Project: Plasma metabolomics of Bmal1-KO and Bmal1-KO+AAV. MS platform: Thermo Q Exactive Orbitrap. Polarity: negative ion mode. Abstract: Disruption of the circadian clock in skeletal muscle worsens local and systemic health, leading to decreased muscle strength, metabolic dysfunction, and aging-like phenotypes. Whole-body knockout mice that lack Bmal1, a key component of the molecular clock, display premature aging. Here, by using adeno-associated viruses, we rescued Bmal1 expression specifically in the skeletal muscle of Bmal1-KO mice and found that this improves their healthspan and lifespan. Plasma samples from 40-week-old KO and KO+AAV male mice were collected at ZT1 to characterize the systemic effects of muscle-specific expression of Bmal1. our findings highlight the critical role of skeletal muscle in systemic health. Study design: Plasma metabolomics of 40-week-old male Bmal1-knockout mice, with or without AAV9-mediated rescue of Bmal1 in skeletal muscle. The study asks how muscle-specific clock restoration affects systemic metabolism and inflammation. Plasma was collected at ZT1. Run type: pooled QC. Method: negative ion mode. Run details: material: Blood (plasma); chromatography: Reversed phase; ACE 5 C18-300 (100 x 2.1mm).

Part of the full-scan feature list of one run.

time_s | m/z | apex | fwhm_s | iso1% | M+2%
72 | 184.059 | 3.1e5 | 3 | 6 | -
72 | 116.071 | 2.3e5 | 3 | 5 | -
73 | 152.978 | 3.8e5 | 4 | 3 | -
73 | 180.973 | 3.4e5 | 52 | - | -
74 | 248.960 | 1.9e6 | 4 | 5 | 1
74 | 112.985 | 3.0e7 | 4 | 2 | -
79 | 157.011 | 3.5e5 | 5 | - | -
81 | 89.024 | 1.8e6 | 74 | 3 | -
83 | 190.928 | 2.8e5 | 71 | - | -
83 | 146.938 | 2.8e5 | 71 | - | -
83 | 202.083 | 2.8e5 | 3 | 8 | -
91 | 216.031 | 1.4e6 | 3 | 7 | 4
91 | 284.018 | 2.4e5 | 3 | 8 | 5
92 | 148.043 | 4.3e6 | 3 | 5 | 5
116 | 174.956 | 9.8e5 | 69 | - | -
116 | 158.978 | 3.2e5 | 67 | - | -
119 | 128.035 | 5.4e5 | 3 | 6 | -
120 | 289.936 | 2.5e5 | 22 | - | -
121 | 280.988 | 5.9e5 | 2 | 8 | -
122 | 88.987 | 3.5e6 | 77 | 2 | 1
122 | 213.001 | 1.3e6 | 2 | 7 | -
122 | 259.006 | 1.0e6 | 2 | 9 | -
122 | 274.971 | 2.8e5 | 2 | 7 | -
122 | 87.008 | 2.5e6 | 1 | - | -
123 | 91.003 | 2.7e6 | 77 | - | -
123 | 234.983 | 1.9e5 | 7 | - | -
123 | 89.024 | 1.4e6 | 1 | - | -
123 | 436.964 | 4.4e5 | 6 | - | -
123 | 101.024 | 2.9e5 | 4 | - | -
124 | 190.750 | 8.0e5 | 2 | - | -
124 | 421.000 | 5.6e5 | 6 | - | -
124 | 405.028 | 1.8e7 | 6 | - | -
124 | 191.293 | 2.3e6 | 3 | - | -
124 | 435.957 | 7.5e5 | 5 | - | -
124 | 426.963 | 3.3e5 | 6 | - | -
124 | 190.741 | 2.0e6 | 1 | 16 | -
124 | 85.028 | 2.1e6 | 4 | - | -
124 | 619.036 | 1.2e6 | 6 | 23 | -
124 | 191.300 | 7.2e5 | 1 | - | -
124 | 130.998 | 4.2e5 | 4 | - | -
124 | 130.022 | 2.4e5 | 3 | - | -
124 | 88.987 | 2.5e6 | 1 | - | -
124 | 391.031 | 1.5e6 | 4 | 17 | -
125 | 173.009 | 1.0e7 | 5 | 7 | -
125 | 87.008 | 5.2e6 | 4 | 4 | -
125 | 406.031 | 2.9e6 | 6 | - | -
125 | 390.035 | 4.3e5 | 4 | - | -
125 | 191.019 | 7.9e8 | 5 | 7 | 2
125 | 111.008 | 3.7e7 | 5 | 6 | 1
125 | 129.019 | 4.0e6 | 4 | - | -
125 | 91.003 | 2.5e6 | 1 | - | -
125 | 147.029 | 7.2e5 | 5 | - | -
125 | 613.018 | 6.7e5 | 5 | - | -
125 | 154.999 | 5.4e5 | 4 | - | -
125 | 597.042 | 2.7e5 | 3 | - | -
125 | 407.004 | 6.8e5 | 5 | - | -
126 | 88.987 | 2.7e6 | 1 | - | -
126 | 407.033 | 7.1e5 | 6 | - | -
126 | 635.006 | 2.0e5 | 5 | - | -
128 | 641.019 | 1.9e5 | 5 | - | -
128 | 427.010 | 6.9e5 | 9 | - | -
129 | 213.001 | 1.4e6 | 6 | 9 | -
129 | 259.006 | 1.1e6 | 6 | 10 | -
129 | 274.971 | 2.7e5 | 6 | - | -
130 | 280.988 | 6.0e5 | 9 | - | -
143 | 130.087 | 4.3e5 | 5 | 7 | -
143 | 198.074 | 3.8e5 | 3 | 8 | -
144 | 157.011 | 1.9e5 | 10 | - | -
146 | 265.077 | 7.3e5 | 3 | 9 | 3
147 | 189.031 | 1.2e6 | 4 | 6 | -
147 | 204.996 | 2.1e5 | 4 | - | -
147 | 121.044 | 8.3e7 | 3 | 5 | 1
147 | 77.054 | 2.8e6 | 3 | 3 | -
147 | 102.027 | 7.3e5 | 3 | 6 | -
147 | 211.013 | 5.1e5 | 4 | 6 | -
147 | 120.038 | 3.8e6 | 3 | - | -
147 | 96.960 | 3.2e5 | 7 | - | -
148 | 108.996 | 1.9e6 | 4 | 3 | -
148 | 165.022 | 4.7e5 | 4 | 7 | 6
148 | 75.008 | 2.3e5 | 11 | - | -
148 | 124.991 | 4.9e6 | 3 | 3 | 5
148 | 117.019 | 1.2e6 | 3 | 6 | -
148 | 135.012 | 2.3e5 | 4 | - | -
148 | 122.975 | 2.0e5 | 4 | - | -
149 | 89.024 | 2.0e6 | 344 | - | -
149 | 265.954 | 1.9e5 | 6 | - | -
149 | 237.001 | 2.3e5 | 4 | 8 | 4
160 | 140.150 | 1.0e6 | 3 | 6 | -
160 | 208.137 | 8.6e5 | 4 | 8 | 1
162 | 130.087 | 4.3e5 | 4 | 7 | -
163 | 136.107 | 1.0e6 | 4 | - | -
163 | 204.094 | 8.5e5 | 4 | 1 | 1
163 | 198.074 | 3.2e5 | 5 | 7 | -
216 | 157.011 | 2.9e5 | 28 | - | -
218 | 186.086 | 7.7e6 | 5 | 3 | 1
218 | 180.066 | 3.3e6 | 5 | 10 | 1
218 | 254.074 | 1.7e6 | 6 | 4 | 1
218 | 395.162 | 5.0e5 | 3 | 8 | -
218 | 389.142 | 4.2e5 | 3 | 14 | 2
218 | 200.965 | 2.0e5 | 205 | 5 | -
218 | 248.053 | 7.5e5 | 6 | 11 | 2
218 | 322.061 | 2.7e5 | 6 | 6 | -
218 | 316.042 | 2.0e5 | 6 | 10 | -
233 | 191.019 | 5.9e6 | 1 | 7 | 1
233 | 111.008 | 2.2e5 | 1 | - | -
234 | 88.987 | 3.8e6 | 237 | 2 | -
249 | 142.051 | 3.5e6 | 5 | 7 | 1
249 | 210.038 | 5.6e5 | 5 | 8 | -
275 | 191.019 | 4.5e5 | 1 | 7 | -
371 | 379.120 | 1.8e5 | 2 | 16 | 35
373 | 207.931 | 2.0e5 | 219 | - | -
376 | 100.004 | 2.3e5 | 77 | - | -
378 | 190.928 | 5.7e5 | 4 | - | -
379 | 102.956 | 4.1e5 | 2 | - | -
381 | 146.938 | 5.1e5 | 5 | - | -
381 | 160.842 | 2.3e5 | 1 | - | -
381 | 162.839 | 2.3e5 | 1 | - | -
382 | 92.927 | 2.3e5 | 1 | - | -
382 | 228.050 | 1.9e5 | 3 | - | -
382 | 363.172 | 2.4e5 | 2 | 6 | -
382 | 170.091 | 1.1e7 | 3 | 3 | -
382 | 164.071 | 4.6e6 | 3 | 10 | -
382 | 238.079 | 2.8e6 | 3 | 4 | 1
382 | 232.059 | 1.2e6 | 3 | 11 | 1
382 | 169.088 | 4.2e5 | 3 | - | -
382 | 306.066 | 3.9e5 | 3 | 6 | -
382 | 300.048 | 2.9e5 | 3 | 9 | 1
382 | 357.152 | 2.1e5 | 2 | 14 | -
404 | 102.956 | 5.8e5 | 1 | - | -
404 | 190.928 | 5.3e5 | 2 | 3 | 5
404 | 104.954 | 2.2e5 | 1 | - | -
404 | 160.842 | 1.8e5 | 1 | - | -
404 | 128.959 | 1.8e5 | 1 | - | -
407 | 264.091 | 2.9e5 | 2 | 10 | 5
408 | 180.973 | 3.7e5 | 302 | - | -
423 | 178.977 | 3.9e5 | 339 | 4 | -
423 | 152.986 | 2.2e5 | 3 | 4 | 5
423 | 124.991 | 1.8e5 | 2 | - | -
439 | 158.978 | 4.0e5 | 338 | - | -
445 | 88.987 | 2.8e5 | 4 | - | -
447 | 363.036 | 1.6e6 | 2 | 14 | 4
447 | 145.050 | 3.3e5 | 23 | 8 | -
447 | 173.009 | 8.4e6 | 2 | 7 | 1
447 | 111.008 | 7.9e6 | 2 | 6 | 1
447 | 295.049 | 5.7e6 | 2 | 12 | 4
447 | 385.018 | 2.8e5 | 3 | 13 | 5
447 | 613.087 | 1.8e5 | 2 | 25 | 12
449 | 248.960 | 2.1e5 | 233 | - | -
450 | 88.987 | 2.3e5 | 2 | - | -
452 | 295.049 | 7.9e7 | 2 | 12 | 4
452 | 363.036 | 3.9e6 | 3 | 14 | 4
452 | 111.008 | 1.6e6 | 2 | 6 | -
452 | 173.009 | 1.2e6 | 2 | 7 | 2
452 | 613.086 | 1.0e6 | 2 | 24 | 13
452 | 87.008 | 8.1e5 | 3 | - | -
452 | 385.018 | 6.5e5 | 3 | 14 | 5
452 | 379.001 | 2.4e5 | 2 | 18 | -
452 | 635.068 | 2.0e5 | 2 | 27 | -
452 | 353.007 | 2.0e5 | 3 | 13 | 32
455 | 88.987 | 1.8e5 | 2 | 3 | -
455 | 174.956 | 1.2e6 | 339 | - | -
467 | 190.928 | 8.8e5 | 2 | 5 | 5
467 | 146.938 | 7.5e5 | 2 | - | -
467 | 160.842 | 4.7e5 | 1 | - | -
467 | 162.839 | 4.3e5 | 1 | - | -
467 | 102.956 | 4.1e5 | 2 | - | -
467 | 180.973 | 4.0e5 | 15 | 4 | -
467 | 180.899 | 2.7e5 | 1 | - | -
467 | 170.871 | 2.2e5 | 1 | - | -
467 | 248.960 | 2.5e5 | 15 | - | -
467 | 157.011 | 2.9e5 | 15 | - | -
468 | 291.079 | 2.3e5 | 1 | - | -
468 | 131.071 | 1.9e5 | 48 | 5 | -
468 | 290.062 | 2.6e5 | 5 | 11 | -
468 | 264.059 | 1.1e6 | 4 | 16 | -
468 | 295.049 | 9.1e5 | 3 | 14 | -
469 | 242.077 | 7.4e5 | 2 | - | -
469 | 664.281 | 6.6e5 | 3 | 49 | -
469 | 206.409 | 3.7e5 | 2 | - | -
469 | 88.987 | 1.9e5 | 9 | - | -
469 | 162.111 | 1.9e5 | 3 | - | -
469 | 352.031 | 1.8e5 | 5 | - | -
469 | 413.209 | 2.1e7 | 2 | 31 | 5
469 | 435.191 | 1.0e7 | 3 | 31 | 6
469 | 205.095 | 2.8e6 | 3 | - | -
469 | 252.106 | 8.4e5 | 3 | 19 | -
469 | 206.405 | 3.6e5 | 2 | - | -
469 | 205.792 | 3.6e5 | 2 | 17 | -
469 | 165.019 | 2.5e5 | 3 | - | -
469 | 497.161 | 2.4e5 | 3 | - | -
469 | 145.084 | 2.2e5 | 3 | - | -
469 | 75.030 | 2.2e5 | 2 | - | -
469 | 206.101 | 1.7e8 | 3 | 15 | 1
469 | 410.190 | 1.9e6 | 2 | 31 | -
469 | 116.050 | 1.2e6 | 2 | - | -
469 | 412.203 | 6.8e5 | 2 | - | -
469 | 503.179 | 6.4e5 | 3 | 37 | -
469 | 434.184 | 3.7e5 | 3 | - | -
469 | 274.088 | 1.0e7 | 4 | 15 | 2
469 | 220.080 | 3.8e5 | 2 | 15 | -
